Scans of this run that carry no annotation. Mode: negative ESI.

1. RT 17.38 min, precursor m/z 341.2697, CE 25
75.0075   100, 78.9531   19, 176.9453   19, 222.8404   26, 231.2451   20, 239.0400   63, 281.0894   62, 283.2652   39, 297.2436   82, 341.2704   37

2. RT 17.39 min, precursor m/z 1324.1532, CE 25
211.1056   18, 301.2128   100, 320.6876   18, 399.3291   19, 502.9465   19, 521.9821   19, 1098.1064   21

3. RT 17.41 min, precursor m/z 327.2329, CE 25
75.0072   28, 173.8306   24, 230.8052   32, 283.2420   100

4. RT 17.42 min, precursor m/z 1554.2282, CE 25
78.9578   65, 110.9340   23, 171.3097   16, 227.4339   18, 241.0120   48, 301.2365   34, 337.4072   17, 607.4545   18, 1392.1586   34, 1554.2267   100

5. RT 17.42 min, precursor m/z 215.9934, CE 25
125.8722   1, 144.0084   2, 157.8619   1, 215.9929   100

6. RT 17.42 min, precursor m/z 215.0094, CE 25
182.8590   1, 215.0093   100

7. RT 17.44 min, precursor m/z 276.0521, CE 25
144.8863   7, 208.0644   100, 276.0520   9

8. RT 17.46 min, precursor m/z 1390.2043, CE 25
155.8962   88, 295.7038   91, 841.7113   100

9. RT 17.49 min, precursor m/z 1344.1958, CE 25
135.1534   29, 168.0468   36, 285.7172   30, 301.2109   38, 410.7357   30, 710.5701   37, 1005.9815   36, 1105.4181   40, 1344.1833   100

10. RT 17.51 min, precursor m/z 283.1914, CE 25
144.9088   41, 163.1106   49, 219.1825   41, 221.1905   48, 227.0675   100, 239.2006   67, 265.1816   94

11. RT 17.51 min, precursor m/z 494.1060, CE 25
220.8483   15, 222.8497   20, 301.2292   44, 456.1333   49, 458.1289   100, 494.1082   49

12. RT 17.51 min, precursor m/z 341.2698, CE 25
75.0076   100, 110.9366   21, 115.9196   22, 158.9748   20, 231.2738   20, 239.0415   40, 281.0873   53, 283.2640   26, 297.2430   55, 341.2706   22

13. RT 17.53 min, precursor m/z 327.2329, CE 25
75.0076   61, 83.8987   23, 159.7997   27, 168.0487   31, 231.1277   34, 283.2429   100

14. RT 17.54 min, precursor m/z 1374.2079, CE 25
247.2661   21, 301.2179   100, 427.1916   22, 757.0244   21, 866.2020   28

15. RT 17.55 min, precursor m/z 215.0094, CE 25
182.8590   1, 215.0093   100

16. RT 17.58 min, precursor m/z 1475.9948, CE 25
78.9580   20, 152.9952   30, 279.2323   100, 307.2647   17, 415.2262   53, 564.4995   10, 695.4669   19, 723.4975   17, 1181.1274   10, 1475.9907   26

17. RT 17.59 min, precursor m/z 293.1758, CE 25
193.1587   17, 208.0643   11, 220.1461   21, 221.1289   3, 221.1541   75, 236.1050   100, 236.1324   3, 249.1860   8, 293.1778   66

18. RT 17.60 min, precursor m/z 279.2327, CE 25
279.1244   5, 279.1614   10, 279.2043   1, 279.2328   100

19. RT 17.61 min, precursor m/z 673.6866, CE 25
110.0684   13, 166.9106   12, 361.9679   12, 660.0991   14, 673.6876   100

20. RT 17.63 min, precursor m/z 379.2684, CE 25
162.9148   31, 174.9547   41, 301.2173   100, 311.1653   39

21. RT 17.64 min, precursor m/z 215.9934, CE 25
125.8722   1, 144.0079   2, 157.8621   1, 215.9931   100

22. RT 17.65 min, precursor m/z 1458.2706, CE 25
160.0490   18, 301.2170   100, 465.7301   21, 723.5317   23, 857.3080   19, 916.3067   19

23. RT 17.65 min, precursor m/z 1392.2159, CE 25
76.0805   72, 178.8775   79, 374.9019   81, 452.9319   85, 1084.7469   100

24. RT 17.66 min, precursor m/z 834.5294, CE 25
197.2120   35, 283.2639   92, 303.2320   100, 390.3099   35, 419.2579   69, 747.4949   72, 766.5410   93, 834.5218   44

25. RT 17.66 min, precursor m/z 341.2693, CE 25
75.0075   100, 115.9195   20, 158.9746   21, 222.8397   24, 239.0405   38, 281.0881   47, 283.2630   28, 297.2429   51, 301.2100   57, 341.2709   21

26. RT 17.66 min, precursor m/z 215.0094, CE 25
182.8591   1, 215.0092   100

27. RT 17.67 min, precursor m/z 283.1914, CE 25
78.0467   8, 147.8195   9, 221.1919   10, 239.2012   13, 249.0797   9, 265.1812   23, 283.1955   100

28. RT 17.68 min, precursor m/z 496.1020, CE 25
76.9257   21, 88.8666   22, 119.0926   20, 131.1705   22, 301.2354   41, 458.1286   100, 460.1278   69, 496.1050   76

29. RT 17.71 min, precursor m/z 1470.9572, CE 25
152.9948   24, 279.2318   100, 377.0452   17, 415.2268   30, 468.4075   19, 530.9908   18

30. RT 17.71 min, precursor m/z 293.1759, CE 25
193.1594   16, 208.0649   10, 220.1463   17, 221.1542   71, 230.0696   2, 236.0769   2, 236.1050   100, 236.1329   2, 249.1865   8, 293.1778   63

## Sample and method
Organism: Mus musculus
Instrument: Thermo Q Exactive Plus Orbitrap
Material: liver
Genotype: wild type
Treatment: 24 h fasting then N-acetylcysteine
Time: 3 h NAC
Method: negative mode, reversed phase C18
Sample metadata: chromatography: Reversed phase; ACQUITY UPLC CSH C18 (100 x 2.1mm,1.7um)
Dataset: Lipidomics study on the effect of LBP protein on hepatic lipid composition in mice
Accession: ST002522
